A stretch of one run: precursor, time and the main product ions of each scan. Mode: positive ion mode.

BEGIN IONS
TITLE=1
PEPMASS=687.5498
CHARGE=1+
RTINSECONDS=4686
107.085 999
107.122 57
158.962 438
179.024 210
221.089 93
266.998 194
319.018 315
319.224 798
357.102 157
396.369 393
431.077 143
497.224 105
589.404 155
594.827 133
620.520 442
641.808 81
END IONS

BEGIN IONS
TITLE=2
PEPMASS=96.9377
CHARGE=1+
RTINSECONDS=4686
54.946 380
55.945 87
56.050 999
56.082 54
68.981 436
77.038 371
END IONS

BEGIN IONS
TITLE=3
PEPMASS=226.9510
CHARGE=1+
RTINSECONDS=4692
69.032 80
90.976 999
111.115 127
121.075 62
135.081 45
137.882 124
151.978 49
167.019 186
167.090 52
193.015 117
195.121 86
END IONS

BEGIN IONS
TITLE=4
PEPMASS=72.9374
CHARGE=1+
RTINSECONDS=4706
44.050 114
45.034 157
46.065 43
55.935 571
55.956 78
72.937 999
END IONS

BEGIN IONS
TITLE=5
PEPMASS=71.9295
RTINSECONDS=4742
44.050 452
55.935 534
55.957 176
56.013 44
70.066 81
71.930 999
END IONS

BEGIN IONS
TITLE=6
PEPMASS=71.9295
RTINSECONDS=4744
41.026 84
44.050 278
53.937 51
55.935 999
55.957 304
56.049 43
57.057 59
70.067 82
71.929 918
END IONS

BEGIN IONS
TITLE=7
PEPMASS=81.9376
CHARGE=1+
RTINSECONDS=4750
47.955 999
47.977 48
54.948 592
55.935 717
61.998 389
67.100 343
81.936 634
END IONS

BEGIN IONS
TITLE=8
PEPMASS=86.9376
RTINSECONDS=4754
42.966 58
46.988 46
53.940 125
55.935 55
56.943 189
69.934 999
70.942 657
86.939 92
END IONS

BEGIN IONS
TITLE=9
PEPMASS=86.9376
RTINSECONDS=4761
53.940 162
54.939 66
56.943 246
58.941 63
69.934 999
70.942 923
86.936 48
END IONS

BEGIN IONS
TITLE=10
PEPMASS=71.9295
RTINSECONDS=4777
42.034 136
44.050 173
55.935 581
55.957 58
70.064 57
71.929 999
END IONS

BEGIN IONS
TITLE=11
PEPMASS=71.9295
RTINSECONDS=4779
42.034 50
43.042 29
44.049 191
55.935 492
55.956 91
56.050 26
71.929 999
END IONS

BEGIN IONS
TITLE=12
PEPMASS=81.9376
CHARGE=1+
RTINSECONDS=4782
49.946 898
53.938 999
53.959 55
55.934 787
56.050 550
81.937 506
END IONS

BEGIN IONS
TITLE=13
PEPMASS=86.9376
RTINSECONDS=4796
42.966 80
53.940 202
55.935 56
56.942 211
69.934 999
70.942 448
END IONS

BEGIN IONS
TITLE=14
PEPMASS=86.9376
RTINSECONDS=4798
53.940 80
55.935 68
56.943 293
57.934 81
69.934 999
70.942 651
86.936 94
END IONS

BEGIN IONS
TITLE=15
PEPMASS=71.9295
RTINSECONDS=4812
42.035 85
44.051 131
55.935 999
56.050 41
70.065 60
71.929 902
END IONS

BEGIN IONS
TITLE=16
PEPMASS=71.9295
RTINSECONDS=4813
42.035 40
44.050 300
55.935 707
55.956 48
57.057 59
71.930 999
END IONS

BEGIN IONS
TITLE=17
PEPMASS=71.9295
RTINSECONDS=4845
42.034 140
44.050 250
55.054 28
55.935 670
57.057 40
70.065 27
71.930 999
END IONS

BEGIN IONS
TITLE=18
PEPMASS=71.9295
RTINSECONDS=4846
42.034 127
44.050 73
55.934 684
55.957 60
57.058 69
71.929 999
END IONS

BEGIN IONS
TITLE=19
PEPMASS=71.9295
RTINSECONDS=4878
41.039 55
42.034 139
44.050 269
55.935 751
55.957 86
56.050 61
56.935 43
57.058 120
70.065 63
71.929 999
END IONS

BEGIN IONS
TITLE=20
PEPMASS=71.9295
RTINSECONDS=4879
42.034 177
43.953 61
44.050 344
55.935 999
55.956 104
56.049 46
57.057 126
71.930 997
END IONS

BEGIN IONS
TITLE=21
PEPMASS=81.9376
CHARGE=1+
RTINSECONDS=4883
40.987 621
54.946 511
55.014 174
62.981 622
64.978 999
65.981 478
81.937 607
END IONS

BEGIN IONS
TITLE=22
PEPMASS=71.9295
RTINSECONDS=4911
42.034 80
43.054 53
44.049 640
55.055 106
55.935 916
55.956 69
56.049 109
56.933 47
57.057 109
70.064 65
71.929 999
END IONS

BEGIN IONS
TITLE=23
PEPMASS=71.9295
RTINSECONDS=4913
42.035 471
44.050 264
44.443 47
55.054 43
55.935 813
55.957 154
57.059 376
58.064 47
70.065 252
71.930 999
END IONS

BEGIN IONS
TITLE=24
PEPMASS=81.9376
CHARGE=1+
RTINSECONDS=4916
40.019 685
67.043 999
END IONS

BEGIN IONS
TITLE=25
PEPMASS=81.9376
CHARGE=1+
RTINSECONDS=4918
53.939 576
67.041 999
67.065 49
END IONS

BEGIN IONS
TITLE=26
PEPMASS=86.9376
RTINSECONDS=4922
40.969 72
42.967 82
44.991 80
55.935 183
56.941 446
57.932 195
69.934 591
70.942 999
86.936 76
END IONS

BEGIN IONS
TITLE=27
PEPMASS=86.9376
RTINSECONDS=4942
42.967 101
44.992 152
53.939 337
55.934 54
69.934 999
70.942 474
END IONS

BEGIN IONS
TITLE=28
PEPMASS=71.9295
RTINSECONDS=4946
42.034 447
44.050 698
53.039 64
55.935 626
55.957 181
56.049 67
57.056 95
71.929 999
END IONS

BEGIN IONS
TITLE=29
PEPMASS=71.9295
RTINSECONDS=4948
40.263 75
42.035 170
43.952 54
44.050 490
55.935 999
55.957 92
56.050 45
57.057 281
71.929 621
END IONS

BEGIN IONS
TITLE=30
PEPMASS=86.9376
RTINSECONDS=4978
53.939 250
55.935 213
56.944 354
69.935 999
70.942 444
END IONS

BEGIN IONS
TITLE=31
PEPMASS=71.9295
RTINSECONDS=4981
42.034 194
43.951 62
44.050 864
55.934 717
55.958 256
56.049 69
57.058 138
71.929 999
END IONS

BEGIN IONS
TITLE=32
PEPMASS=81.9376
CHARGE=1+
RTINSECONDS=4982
54.948 356
67.040 999
67.062 80
END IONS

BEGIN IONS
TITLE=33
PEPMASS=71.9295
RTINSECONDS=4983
42.034 482
44.050 999
55.054 89
55.935 377
55.955 78
56.049 72
57.058 132
70.065 114
71.930 661
END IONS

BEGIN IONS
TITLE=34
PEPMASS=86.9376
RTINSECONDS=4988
40.971 48
42.966 269
43.054 188
44.964 67
53.940 309
56.943 261
69.934 999
70.942 462
71.929 88
86.934 46
END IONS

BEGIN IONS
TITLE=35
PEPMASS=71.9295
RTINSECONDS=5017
42.035 890
44.014 37
44.050 932
44.110 199
55.055 214
55.935 878
55.956 301
56.049 123
57.057 139
71.929 999
END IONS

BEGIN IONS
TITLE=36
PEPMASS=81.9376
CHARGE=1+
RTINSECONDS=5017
41.025 497
53.037 469
53.939 151
54.033 204
55.935 168
67.040 324
67.952 353
81.937 999
END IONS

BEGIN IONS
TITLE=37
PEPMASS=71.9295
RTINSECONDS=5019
42.034 604
44.050 413
55.053 94
55.935 863
56.050 166
57.058 253
71.929 999
END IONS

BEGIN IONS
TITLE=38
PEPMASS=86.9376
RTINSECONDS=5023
42.965 220
56.943 240
58.939 127
69.934 999
70.942 902
END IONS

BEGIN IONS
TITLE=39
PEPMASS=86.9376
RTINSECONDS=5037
42.965 67
44.051 173
53.937 207
55.933 119
56.941 136
69.934 999
70.942 362
71.075 72
END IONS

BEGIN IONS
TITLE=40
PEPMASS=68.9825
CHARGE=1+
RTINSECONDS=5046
41.002 462
41.039 790
42.034 999
42.056 47
55.935 647
68.982 109
END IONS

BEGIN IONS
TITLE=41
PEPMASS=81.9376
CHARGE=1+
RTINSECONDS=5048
40.987 532
41.025 48
55.056 362
55.933 999
67.043 717
END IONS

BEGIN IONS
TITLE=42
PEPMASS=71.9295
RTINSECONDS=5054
42.035 350
44.050 999
53.037 54
55.055 108
55.935 384
55.955 45
57.058 104
70.064 121
71.930 848
END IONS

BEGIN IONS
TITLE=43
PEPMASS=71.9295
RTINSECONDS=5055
42.034 272
44.051 999
55.934 630
55.956 149
56.050 198
57.058 353
71.930 983
END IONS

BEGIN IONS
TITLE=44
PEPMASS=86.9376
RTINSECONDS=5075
56.943 133
69.934 999
70.942 249
END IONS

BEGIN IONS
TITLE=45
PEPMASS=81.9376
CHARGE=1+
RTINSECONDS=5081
41.039 503
55.935 999
55.958 49
67.042 988
END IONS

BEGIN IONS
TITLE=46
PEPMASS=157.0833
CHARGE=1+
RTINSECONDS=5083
51.940 548
52.948 897
56.942 999
70.940 538
72.937 306
72.987 252
77.038 260
83.930 827
94.967 379
96.937 989
97.937 575
98.084 237
112.900 100
115.940 713
115.954 321
116.971 147
129.052 553
129.067 766
129.098 67
END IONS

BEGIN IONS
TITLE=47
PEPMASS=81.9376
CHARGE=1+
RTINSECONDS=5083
53.038 932
53.939 723
55.935 999
END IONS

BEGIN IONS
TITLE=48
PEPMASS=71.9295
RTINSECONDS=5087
42.035 506
44.050 545
55.934 333
56.049 231
57.058 238
58.064 83
70.066 104
71.929 999
END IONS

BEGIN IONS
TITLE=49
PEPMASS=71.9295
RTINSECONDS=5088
41.025 121
42.034 483
43.953 76
44.050 999
55.935 659
56.049 162
57.057 222
58.065 72
71.929 912
END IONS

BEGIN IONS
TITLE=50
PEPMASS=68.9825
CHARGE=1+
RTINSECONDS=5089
42.033 999
42.254 275
53.940 824
54.929 161
68.985 110
END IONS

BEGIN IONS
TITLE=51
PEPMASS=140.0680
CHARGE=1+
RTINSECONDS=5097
54.947 999
57.935 165
83.931 270
95.973 118
96.078 527
96.970 76
98.937 142
121.953 56
END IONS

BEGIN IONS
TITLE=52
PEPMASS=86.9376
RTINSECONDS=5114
40.971 327
41.011 73
42.966 186
43.019 350
55.935 136
56.942 308
58.993 120
69.934 999
70.942 568
END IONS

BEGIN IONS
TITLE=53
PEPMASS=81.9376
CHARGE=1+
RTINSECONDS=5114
41.041 999
49.946 963
53.037 789
56.062 176
END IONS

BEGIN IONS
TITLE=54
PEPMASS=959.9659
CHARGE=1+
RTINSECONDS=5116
814.504 41
959.966 999
END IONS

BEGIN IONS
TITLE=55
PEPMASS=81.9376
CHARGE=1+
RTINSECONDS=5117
49.946 320
53.938 230
65.038 999
67.041 673
67.060 140
77.037 798
79.943 838
79.992 42
END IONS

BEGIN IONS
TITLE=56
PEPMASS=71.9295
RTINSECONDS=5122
42.034 679
44.050 335
55.054 50
55.935 759
57.057 87
70.064 178
71.930 999
END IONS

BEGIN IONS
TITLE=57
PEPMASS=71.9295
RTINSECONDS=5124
42.035 256
44.050 665
55.935 480
55.956 109
56.051 77
57.057 52
71.929 999
END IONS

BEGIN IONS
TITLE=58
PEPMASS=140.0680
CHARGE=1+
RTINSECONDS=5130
54.947 999
57.935 109
67.935 89
83.929 289
95.973 304
96.078 119
98.936 130
121.950 89
140.068 62
END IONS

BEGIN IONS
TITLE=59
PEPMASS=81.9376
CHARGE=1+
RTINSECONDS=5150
40.027 903
41.025 999
55.053 308
65.037 724
65.966 635
65.991 57
END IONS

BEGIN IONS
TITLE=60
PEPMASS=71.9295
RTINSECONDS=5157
41.040 67
42.034 285
44.013 51
44.050 999
53.039 99
54.937 67
55.055 132
55.934 262
55.958 137
56.050 272
57.057 336
71.929 172
END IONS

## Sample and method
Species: Homo sapiens
MS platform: 6545 Q-TOF LC/MS
Project: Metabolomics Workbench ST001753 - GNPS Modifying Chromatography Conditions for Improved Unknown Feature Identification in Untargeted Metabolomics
